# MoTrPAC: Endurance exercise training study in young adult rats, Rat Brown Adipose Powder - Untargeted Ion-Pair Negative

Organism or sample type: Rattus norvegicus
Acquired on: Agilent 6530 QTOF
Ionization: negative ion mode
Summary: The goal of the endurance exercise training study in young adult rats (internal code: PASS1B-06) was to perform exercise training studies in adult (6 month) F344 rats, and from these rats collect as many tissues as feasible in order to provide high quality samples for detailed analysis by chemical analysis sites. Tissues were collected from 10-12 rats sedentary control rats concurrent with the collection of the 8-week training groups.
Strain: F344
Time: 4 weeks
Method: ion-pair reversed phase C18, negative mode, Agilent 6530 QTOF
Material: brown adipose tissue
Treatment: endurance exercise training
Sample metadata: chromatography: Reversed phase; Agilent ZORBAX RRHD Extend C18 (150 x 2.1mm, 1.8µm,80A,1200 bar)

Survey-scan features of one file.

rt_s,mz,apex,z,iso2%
860,1114.987,2.9e3,-,-
860,1012.001,2.8e3,-,-
860,1172.014,2.8e3,-,-
860,1018.007,2.8e3,-,-
860,1076.008,2.7e3,-,-
860,1003.990,2.7e3,-,-
860,329.194,2.7e3,-,-
860,1050.004,2.6e3,1,106
860,910.969,2.3e3,-,-
860,988.989,2.0e3,-,-
861,972.234,7.3e3,1,-
861,1106.008,3.4e3,-,-
861,1124.008,3.2e3,-,-
861,1150.012,3.1e3,-,-
861,1116.010,3.0e3,-,-
861,1122.002,3.0e3,-,-
861,1197.003,2.9e3,-,-
861,1100.997,2.9e3,-,-
861,1120.007,2.8e3,-,-
861,1082.994,2.8e3,1,-
861,1100.008,2.7e3,-,-
861,1008.001,2.7e3,-,-
861,1146.012,2.6e3,-,-
861,990.001,2.4e3,-,-
861,556.262,2.3e3,-,-
861,994.216,2.2e3,1,-
861,964.984,2.2e3,-,-
861,1023.000,2.2e3,-,-
861,527.294,2.0e3,-,-
861,542.296,1.8e3,-,-
862,1029.902,4.7e3,-,-
862,1184.012,3.7e3,1,85
862,744.924,3.5e3,-,-
862,1160.012,3.4e3,-,-
862,1020.001,3.2e3,-,-
862,1070.007,3.2e3,-,-
862,1162.009,3.0e3,-,-
862,1144.008,3.0e3,-,-
862,954.003,3.0e3,-,-
862,1060.001,2.9e3,-,-
862,1151.000,2.9e3,-,-
862,1062.991,2.8e3,-,-
862,1056.004,2.7e3,-,-
862,1046.001,2.7e3,-,-
862,560.257,2.6e3,-,-
862,984.980,2.5e3,-,-
862,940.001,2.2e3,-,-
862,943.994,2.1e3,-,-
862,585.327,2.1e3,-,-
862,911.992,1.9e3,-,-
863,690.007,7.9e3,-,-
863,774.980,6.7e3,-,-
863,859.959,5.5e3,1,-
863,944.941,4.4e3,-,-
863,538.277,3.6e3,-,-
863,1114.877,3.6e3,-,-
863,1142.010,3.2e3,-,-
863,1028.001,3.1e3,-,-
863,1002.000,2.9e3,-,-
863,1080.006,2.8e3,-,-
863,978.001,2.8e3,-,-
863,1140.009,2.8e3,-,-
863,1032.001,2.8e3,-,-
863,1026.003,2.7e3,-,-
863,498.333,2.7e3,-,-
863,347.138,2.5e3,-,-
863,933.997,2.4e3,-,-
863,1026.988,2.3e3,-,-
863,586.306,2.2e3,-,-
863,966.006,2.0e3,-,-
864,585.268,4.5e3,-,-
864,1095.109,3.6e3,-,-
864,670.243,3.6e3,-,-
864,1148.010,3.5e3,-,-
864,1096.006,3.3e3,-,-
864,1170.014,3.3e3,-,-
864,1198.013,3.2e3,-,-
864,573.294,3.1e3,-,-
864,1018.276,3.1e3,1,-
864,440.142,3.1e3,-,-
864,1136.012,3.1e3,-,-
864,1112.008,3.1e3,-,-
864,1092.007,3.0e3,-,-
864,1010.134,3.0e3,-,-
864,1118.010,2.9e3,-,-
864,1068.008,2.8e3,-,-
864,1174.014,2.8e3,-,-
864,567.295,2.7e3,-,-
864,1006.004,2.7e3,-,-
864,957.997,2.5e3,-,-
864,981.991,2.4e3,-,-
864,976.002,2.2e3,-,-
864,970.990,2.1e3,-,-
864,931.996,1.9e3,-,-
865,1090.006,3.4e3,-,-
865,1146.025,3.1e3,-,-
865,1178.011,3.1e3,-,-
865,1088.006,3.0e3,-,-
865,1048.005,3.0e3,-,-
865,1192.025,3.0e3,-,-
865,1022.001,2.7e3,-,-
865,397.126,2.1e3,-,-
865,1014.999,2.0e3,-,-
866,503.297,5.9e3,-,-
866,277.136,5.6e3,-,-
866,970.219,3.6e3,-,-
866,1126.008,3.0e3,-,-
866,1034.004,2.8e3,-,-
866,1044.002,2.8e3,-,-
866,1016.003,2.7e3,-,-
866,1180.008,2.6e3,-,-
866,1004.001,2.6e3,-,-
866,987.995,2.5e3,-,-
866,961.996,2.4e3,-,-
866,996.002,2.3e3,-,-
866,974.001,2.3e3,-,-
866,1057.001,2.2e3,-,-
866,963.995,2.2e3,-,-
866,951.998,2.1e3,-,-
866,62.985,1.8e3,-,-
867,891.965,9.1e3,1,22
867,976.943,7.5e3,-,-
867,309.141,4.8e3,1,-
867,494.274,3.8e3,-,-
867,300.141,3.1e3,-,-
867,1158.014,3.1e3,-,-
867,1094.009,3.1e3,-,-
867,1102.008,3.0e3,-,-
867,1074.006,3.0e3,1,-
867,807.988,3.0e3,1,-
867,1058.004,3.0e3,-,-
867,985.994,2.3e3,-,-
867,947.993,2.3e3,-,-
867,100.930,2.2e3,-,-
868,503.362,9.6e3,1,-
868,130.941,8.0e3,-,-
868,787.222,6.9e3,1,-
868,872.197,5.8e3,1,-
868,617.273,5.5e3,1,-
868,702.247,5.3e3,1,-
868,520.270,5.2e3,-,-
868,957.169,5.2e3,1,-
868,379.142,4.6e3,-,-
868,595.291,4.4e3,1,-
868,1042.144,4.2e3,1,-
868,544.264,3.6e3,-,-
868,1127.114,3.4e3,1,-
868,1066.006,3.2e3,-,-
868,1061.994,3.0e3,-,-
868,1098.006,3.0e3,-,-
868,1192.013,3.0e3,-,-
868,1054.007,2.8e3,-,-
868,365.219,2.7e3,-,-
868,1132.006,2.5e3,-,-
868,953.999,2.0e3,-,-
868,1177.013,2.0e3,-,-
868,949.999,2.0e3,-,-
869,1061.915,5.6e3,-,-
869,589.369,5.1e3,1,-
869,1146.886,4.2e3,-,-
869,1051.999,3.3e3,-,-
869,1110.006,3.2e3,-,-
869,993.998,3.1e3,-,-
869,1014.002,2.9e3,-,-
869,1010.003,2.9e3,-,-
869,998.001,2.5e3,-,-
869,1190.998,2.2e3,-,-
869,945.996,2.1e3,-,-
869,1036.990,2.0e3,-,-
870,794.924,3.6e3,-,-
870,472.322,3.5e3,-,-
870,494.311,3.1e3,-,-
870,1040.001,2.8e3,-,-
870,1127.013,2.5e3,-,-
870,977.981,2.2e3,-,-
870,1056.990,1.9e3,-,-
870,1112.998,1.9e3,-,-
871,316.911,4.1e3,-,-
871,868.029,2.4e3,-,-
871,955.995,2.1e3,-,-
871,1094.990,2.1e3,-,-
871,632.253,1.9e3,-,-
872,389.293,5.7e3,-,-
872,1066.280,3.7e3,1,48
872,619.053,2.7e3,-,-
872,873.981,2.7e3,-,-
872,789.002,2.5e3,-,-
872,704.028,2.2e3,-,-
872,1088.258,2.0e3,-,-
872,1125.005,2.0e3,-,-
873,571.835,9.1e3,-,-
873,564.297,7.9e3,-,-
873,388.233,6.1e3,-,-
873,1081.685,4.2e3,-,-
873,498.325,3.4e3,-,-
873,501.302,3.3e3,-,-
873,291.187,3.2e3,-,-
873,958.980,2.2e3,-,-
873,1005.997,2.1e3,-,-
873,929.992,2.0e3,-,-
874,611.360,5.3e3,1,-
874,489.349,3.6e3,-,-
874,581.315,3.4e3,-,-
874,998.257,3.3e3,1,-
874,497.297,2.3e3,-,-
874,975.262,2.2e3,1,-
875,809.571,4.6e3,-,-
875,853.188,4.4e3,-,-
875,494.281,3.7e3,-,-
875,938.159,2.8e3,-,-
875,1023.133,2.1e3,-,-
875,1108.020,2.0e3,-,-
876,905.984,6.0e3,1,-
876,768.211,5.9e3,-,-
876,573.359,5.0e3,-,-
876,529.316,4.3e3,1,-
876,1160.913,2.3e3,-,-
877,974.258,4.9e3,-,-
877,527.308,3.0e3,-,-
877,534.078,2.7e3,-,-
877,822.010,2.1e3,-,-
877,565.319,2.1e3,-,-
877,551.304,1.9e3,-,-
878,844.926,3.4e3,-,-
878,1122.000,2.7e3,1,-
878,545.354,2.4e3,-,-
879,570.315,3.0e3,-,-
880,809.582,5.6e3,1,24
880,323.171,5.0e3,-,-
880,303.159,4.1e3,-,-
880,478.139,2.3e3,-,-
880,382.122,2.1e3,-,-
880,1116.015,1.9e3,-,-
881,900.240,8.5e3,1,21
881,393.164,8.4e3,-,-
881,905.992,7.4e3,-,-
881,734.396,5.7e3,1,-
881,990.969,5.0e3,-,-
881,953.426,4.4e3,1,-
881,489.355,3.5e3,-,-
881,931.445,3.1e3,-,-
881,1022.285,3.0e3,1,32
881,980.999,3.0e3,-,-
881,374.157,2.5e3,-,-
881,907.995,2.5e3,-,-
881,1042.293,2.0e3,-,-
881,631.292,1.8e3,-,-
882,821.016,9.4e3,1,-
882,1020.310,8.1e3,1,-
882,199.166,7.9e3,-,-
882,985.215,7.0e3,-,-
882,824.538,5.0e3,-,-
882,561.346,4.7e3,-,-
882,1070.193,4.4e3,-,-
882,1155.167,4.0e3,1,-
882,979.463,3.2e3,1,-
882,1064.438,3.0e3,1,-
882,752.479,2.8e3,1,-
882,1149.413,1.9e3,1,-
883,808.579,8.9e3,-,-
883,568.259,5.5e3,-,-
883,603.292,5.2e3,-,-
883,498.257,4.0e3,-,-
883,974.268,3.8e3,-,-
883,475.335,3.3e3,-,-
883,737.044,3.0e3,1,-
883,730.605,2.8e3,1,-
883,659.327,2.3e3,1,-
883,1052.009,1.9e3,-,-
883,1148.018,1.9e3,-,-
884,526.304,7.1e3,-,-
884,643.275,5.1e3,-,-
884,271.222,4.8e3,-,-
884,482.193,3.4e3,-,-
884,545.264,2.2e3,-,-
885,706.271,3.8e3,-,-
885,1075.995,2.4e3,-,-
887,571.854,5.9e3,-,-
887,486.877,5.7e3,-,-
887,401.899,4.9e3,-,-
887,894.948,3.6e3,-,-
887,741.810,3.6e3,-,-
887,489.366,3.5e3,1,-
887,911.763,2.1e3,-,-
887,497.315,2.1e3,-,-
887,1194.030,1.8e3,-,-
888,544.279,7.3e3,1,-
888,653.246,5.9e3,-,-
888,765.245,5.7e3,-,-
888,522.305,5.2e3,-,-
888,494.300,4.7e3,-,-
888,826.787,3.9e3,-,-
888,1046.349,3.8e3,-,-
888,382.131,1.9e3,-,-
890,665.094,8.7e3,-,-
890,750.073,5.9e3,1,-
890,694.235,5.7e3,-,-
890,557.427,4.6e3,-,-
890,835.049,4.3e3,1,-
890,920.027,3.0e3,1,28
890,1005.005,2.7e3,-,-
890,864.189,2.5e3,-,-
890,829.297,2.4e3,-,-
890,822.611,2.2e3,-,-
890,1089.997,2.2e3,-,-
890,554.300,2.1e3,-,-
891,663.294,9.8e3,-,-
891,755.211,6.9e3,-,-
891,848.453,5.9e3,1,-
891,410.236,5.1e3,-,-
891,840.187,4.7e3,-,-
891,860.254,4.6e3,-,-
891,758.334,3.6e3,-,-
891,532.275,3.6e3,-,-
891,933.428,3.2e3,1,-
891,818.500,2.9e3,-,-
891,928.288,2.8e3,-,-
891,554.307,2.3e3,-,-
891,640.286,2.3e3,-,-
891,925.165,2.0e3,-,-
891,810.236,2.0e3,-,-
891,1018.407,1.9e3,-,-
891,685.274,1.8e3,-,-
891,852.583,1.8e3,-,-
892,552.332,9.3e3,-,-
892,378.157,5.1e3,-,-
892,592.251,4.4e3,-,-
892,691.301,3.7e3,-,-
892,998.288,2.8e3,1,-
893,1019.610,9.8e3,1,-
893,407.187,6.8e3,-,-
893,653.300,5.9e3,-,-
893,1125.653,3.8e3,-,-
893,558.288,3.7e3,1,-
893,1104.587,3.5e3,-,-
893,669.299,2.5e3,-,-
893,503.332,2.3e3,-,-
893,335.189,2.0e3,-,-
893,402.263,1.9e3,-,-
894,921.230,6.5e3,-,-
894,995.609,5.9e3,-,-
894,646.234,5.4e3,1,-
894,802.470,5.2e3,1,28
894,660.349,5.1e3,-,-
894,594.343,5.0e3,-,-
894,566.330,4.8e3,1,-
894,1014.471,4.6e3,1,-
894,1185.627,4.6e3,1,-
894,588.315,2.7e3,-,-
894,824.452,2.3e3,1,-
894,816.188,2.1e3,-,-
894,909.428,2.1e3,-,-
894,493.336,2.1e3,-,-
894,297.244,2.1e3,-,-
895,929.494,8.9e3,1,17
895,568.312,3.9e3,-,-
895,496.143,3.6e3,-,-
895,1099.448,2.7e3,-,-
895,1091.184,2.6e3,-,-
895,415.353,1.9e3,-,-
896,303.232,6.5e3,-,-
896,651.375,6.3e3,1,-
896,673.357,5.7e3,1,-
896,850.467,5.0e3,1,-
896,573.322,4.9e3,-,-
896,843.312,4.3e3,-,-
896,435.210,3.9e3,-,-
896,835.512,3.9e3,1,-
896,594.299,3.8e3,-,-
896,639.409,2.7e3,1,-
896,581.120,2.4e3,-,-
896,452.194,2.4e3,-,-
896,872.452,2.1e3,-,-
896,666.097,1.9e3,-,-
896,506.347,1.9e3,-,-
897,609.256,9.8e3,1,-
897,892.515,7.7e3,1,18
897,1002.321,7.3e3,1,-
897,811.514,6.8e3,1,-
897,714.298,6.7e3,1,-
897,1026.320,6.7e3,1,-
897,799.275,3.5e3,-,-
897,884.253,3.4e3,-,-
897,485.324,3.2e3,-,-
897,436.252,3.0e3,-,-
897,944.942,2.9e3,-,-
897,833.496,2.8e3,-,-
897,779.210,2.5e3,-,-
897,977.493,2.4e3,-,-
898,953.492,4.9e3,1,-
898,482.348,4.0e3,-,-
898,740.256,2.9e3,-,-
898,205.083,2.5e3,-,-
898,1038.469,2.5e3,1,-
898,756.216,2.3e3,-,-
898,496.222,2.0e3,-,-
898,353.216,2.0e3,-,-
899,670.233,9.6e3,1,-
899,775.276,9.4e3,1,-
899,1148.652,9.1e3,1,33
